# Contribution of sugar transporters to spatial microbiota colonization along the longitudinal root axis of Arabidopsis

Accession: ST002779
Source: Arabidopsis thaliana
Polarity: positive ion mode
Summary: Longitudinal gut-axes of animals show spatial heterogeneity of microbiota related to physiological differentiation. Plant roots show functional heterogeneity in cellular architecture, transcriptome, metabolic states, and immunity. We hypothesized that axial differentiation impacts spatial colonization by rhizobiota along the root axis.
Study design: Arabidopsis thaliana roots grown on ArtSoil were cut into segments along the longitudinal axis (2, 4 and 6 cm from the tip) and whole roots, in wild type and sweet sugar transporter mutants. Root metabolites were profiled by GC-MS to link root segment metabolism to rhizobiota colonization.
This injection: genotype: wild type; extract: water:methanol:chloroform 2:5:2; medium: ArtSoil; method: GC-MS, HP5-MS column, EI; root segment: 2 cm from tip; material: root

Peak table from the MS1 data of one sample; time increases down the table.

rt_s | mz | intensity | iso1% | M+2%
968 | 401.991 | 3.2e3 | - | -
968 | 208.038 | 2.8e3 | - | -
968 | 232.119 | 1.9e4 | 26 | -
968 | 358.133 | 1.5e4 | - | -
968 | 415.043 | 9.5e3 | 40 | 29
968 | 359.132 | 3.4e3 | 28 | -
968 | 324.995 | 3.4e3 | - | -
968 | 399.013 | 2.9e3 | - | -
970 | 131.086 | 3.2e3 | 18 | -
970 | 217.102 | 2.6e3 | - | -
973 | 252.120 | 3.1e3 | - | -
974 | 217.101 | 2.6e3 | - | -
974 | 117.043 | 6.2e3 | - | -
974 | 327.276 | 2.9e3 | 31 | -
975 | 187.081 | 4.6e3 | - | -
977 | 204.103 | 4.7e3 | - | -
977 | 243.127 | 1.6e4 | 24 | -
977 | 271.123 | 1.4e4 | - | -
977 | 78.026 | 5.7e3 | - | -
977 | 331.161 | 5.4e3 | 34 | -
977 | 189.077 | 4.8e3 | - | -
977 | 133.017 | 4.3e3 | - | -
977 | 216.015 | 3.3e3 | - | -
977 | 245.114 | 2.8e3 | - | -
977 | 169.071 | 2.0e4 | 17 | 7
977 | 129.073 | 1.2e4 | - | -
977 | 74.048 | 9.2e3 | - | -
977 | 129.038 | 8.8e3 | - | -
977 | 191.094 | 8.4e3 | 22 | 11
977 | 103.059 | 7.7e3 | 13 | -
977 | 117.040 | 6.9e3 | 13 | -
977 | 89.043 | 3.1e3 | - | -
977 | 231.096 | 3.0e3 | - | -
977 | 143.056 | 2.7e3 | - | -
977 | 221.088 | 2.6e3 | - | -
977 | 203.095 | 2.5e3 | - | -
978 | 229.111 | 4.6e3 | - | -
978 | 272.123 | 3.3e3 | - | -
978 | 305.147 | 3.2e3 | 34 | 27
978 | 130.070 | 2.7e3 | - | -
978 | 205.109 | 1.2e4 | 20 | -
978 | 157.070 | 9.3e3 | 15 | -
979 | 205.110 | 1.2e4 | - | -
979 | 327.312 | 8.3e3 | 28 | 5
980 | 357.119 | 3.9e3 | 34 | 20
981 | 133.055 | 2.5e3 | - | -
981 | 290.133 | 7.0e3 | - | -
982 | 301.123 | 1.0e4 | 29 | 11
982 | 202.071 | 1.1e4 | - | -
982 | 216.087 | 4.3e3 | - | -
982 | 174.040 | 2.9e3 | - | -
986 | 78.025 | 5.4e3 | - | -
987 | 361.174 | 6.6e3 | 32 | 17
987 | 169.071 | 2.5e3 | - | -
989 | 262.133 | 2.5e3 | 24 | -
989 | 204.103 | 3.2e3 | - | -
990 | 72.045 | 2.6e3 | - | -
991 | 103.059 | 4.3e3 | 14 | -
991 | 217.110 | 9.8e3 | 26 | 10
991 | 205.110 | 9.0e3 | 20 | -
991 | 157.071 | 6.3e3 | 16 | -
991 | 129.073 | 4.4e3 | - | -
991 | 117.040 | 3.6e3 | - | -
994 | 221.088 | 1.5e4 | 22 | 14
994 | 281.056 | 7.8e3 | 27 | 18
994 | 295.108 | 7.8e3 | - | -
994 | 369.128 | 5.6e3 | - | -
994 | 296.106 | 2.5e3 | - | -
994 | 207.036 | 7.9e3 | 21 | 16
999 | 221.089 | 2.9e3 | 22 | 19
1004 | 145.033 | 1.3e4 | - | -
1004 | 68.062 | 8.2e3 | - | -
1004 | 108.094 | 5.9e3 | - | -
1004 | 381.144 | 4.9e3 | 34 | 23
1004 | 130.047 | 3.1e3 | - | -
1004 | 95.087 | 2.1e4 | - | -
1004 | 262.233 | 1.6e4 | 23 | -
1004 | 80.062 | 1.3e4 | - | -
1004 | 409.138 | 1.2e4 | 35 | 17
1004 | 93.071 | 1.2e4 | - | -
1004 | 82.078 | 1.2e4 | - | -
1004 | 94.079 | 9.8e3 | - | -
1004 | 121.102 | 9.3e3 | - | -
1004 | 109.102 | 9.1e3 | - | -
1004 | 96.093 | 8.8e3 | - | -
1004 | 77.031 | 8.8e3 | - | -
1004 | 150.108 | 8.5e3 | - | -
1004 | 107.087 | 8.3e3 | - | -
1004 | 69.071 | 8.3e3 | - | -
1004 | 135.117 | 7.9e3 | - | -
1004 | 178.173 | 7.5e3 | - | -
1004 | 131.043 | 6.5e3 | - | -
1004 | 83.086 | 6.0e3 | - | -
1004 | 149.131 | 5.7e3 | - | -
1004 | 131.083 | 5.2e3 | - | -
1004 | 61.012 | 5.0e3 | - | -
1004 | 97.100 | 5.0e3 | - | -
1004 | 135.081 | 4.6e3 | - | -
1004 | 110.108 | 4.5e3 | - | -
1004 | 122.108 | 4.3e3 | - | -
